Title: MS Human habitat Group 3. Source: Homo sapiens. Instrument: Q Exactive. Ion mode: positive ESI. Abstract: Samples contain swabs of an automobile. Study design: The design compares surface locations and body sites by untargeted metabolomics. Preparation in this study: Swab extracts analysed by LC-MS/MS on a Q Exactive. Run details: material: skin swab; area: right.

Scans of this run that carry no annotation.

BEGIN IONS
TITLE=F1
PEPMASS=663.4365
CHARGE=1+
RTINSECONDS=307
81.0705 7
83.0861 7
89.0602 10
93.0713 5
95.0860 8
97.1026 6
107.0858 10
109.1015 9
119.0872 4
121.1015 5
125.0963 9
133.0860 6
133.1029 5
149.0961 5
184.0762 5
189.1146 6
227.1313 8
663.4312 100
END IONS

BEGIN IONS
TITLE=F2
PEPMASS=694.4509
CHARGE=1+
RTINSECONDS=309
81.0703 69
83.0861 62
89.0602 67
93.0704 51
95.0860 90
97.1016 57
107.0859 100
109.1014 74
119.0859 48
121.1014 60
125.0962 92
133.0861 44
133.1011 45
147.1168 48
149.0961 47
184.0733 88
189.1146 52
227.1310 87
END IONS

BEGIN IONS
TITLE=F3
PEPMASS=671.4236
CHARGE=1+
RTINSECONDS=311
81.0704 82
83.0861 59
89.0602 75
93.0703 59
95.0859 94
97.1015 49
107.0858 100
109.1015 82
119.0857 54
121.1012 65
125.0962 88
133.0861 53
133.1012 55
149.0960 47
151.1119 48
189.1139 47
227.1301 53
485.3277 56
END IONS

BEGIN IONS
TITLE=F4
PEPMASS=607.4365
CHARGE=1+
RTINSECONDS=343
81.0704 24
83.0862 13
89.0603 24
93.0704 15
95.0860 29
105.0703 16
107.0859 27
109.1015 26
119.0858 21
121.1013 18
133.0861 14
133.1012 13
135.0804 13
137.1342 14
283.2630 20
589.4252 24
590.4296 13
607.4362 100
END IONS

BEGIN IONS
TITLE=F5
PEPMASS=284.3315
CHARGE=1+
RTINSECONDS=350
81.0705 2
83.0869 1
85.1024 1
95.0868 1
97.1026 1
111.0806 1
240.2357 1
242.2518 1
243.2549 1
284.3357 100
END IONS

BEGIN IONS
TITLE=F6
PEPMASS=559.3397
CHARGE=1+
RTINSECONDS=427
85.0770 3
95.0501 3
112.0884 2
117.0925 5
127.0225 3
128.9239 3
149.0977 4
183.0863 3
204.9572 9
222.9646 64
223.9709 4
245.0424 2
254.2874 8
279.0269 100
280.0348 11
281.0277 8
335.0962 13
493.5028 3
END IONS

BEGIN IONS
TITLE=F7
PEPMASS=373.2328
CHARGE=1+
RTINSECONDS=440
83.0800 3
90.9771 72
129.9790 4
149.0861 4
221.0341 4
252.1824 4
327.1933 7
327.2264 100
328.2356 23
373.2382 19
END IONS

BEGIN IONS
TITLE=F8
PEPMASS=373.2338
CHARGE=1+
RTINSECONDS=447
80.9493 2
90.9771 66
327.2268 100
328.2289 23
373.2370 16
END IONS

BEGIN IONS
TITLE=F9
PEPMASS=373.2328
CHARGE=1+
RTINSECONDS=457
90.9771 68
185.8768 3
327.2271 100
328.2303 24
END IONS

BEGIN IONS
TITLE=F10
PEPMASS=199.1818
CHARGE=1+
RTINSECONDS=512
88.9698 15
100.0762 30
107.9519 11
113.9651 13
114.9731 12
128.9509 100
131.9760 20
135.9471 35
140.0470 23
146.9612 70
153.9564 21
155.9767 34
158.9635 41
159.9712 17
176.9735 12
177.9565 20
194.9434 30
199.1806 39
END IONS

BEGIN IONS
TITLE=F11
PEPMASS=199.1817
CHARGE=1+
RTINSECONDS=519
88.9690 19
90.9492 11
100.0762 32
114.9732 11
125.0044 12
125.9628 12
128.9525 100
131.9744 19
135.9455 30
140.0470 20
146.9613 76
153.9561 29
155.9750 30
158.9614 40
176.9745 13
177.9561 25
194.9465 34
199.1806 45
END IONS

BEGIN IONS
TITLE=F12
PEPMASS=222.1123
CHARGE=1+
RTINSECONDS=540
93.0711 8
113.9653 25
119.0494 38
132.9598 7
135.0457 8
137.9657 9
141.9603 24
155.9746 79
156.9825 31
159.9714 27
163.0406 18
165.0566 16
174.9953 15
177.9561 55
178.1253 47
200.0190 6
200.9722 85
222.1160 100
END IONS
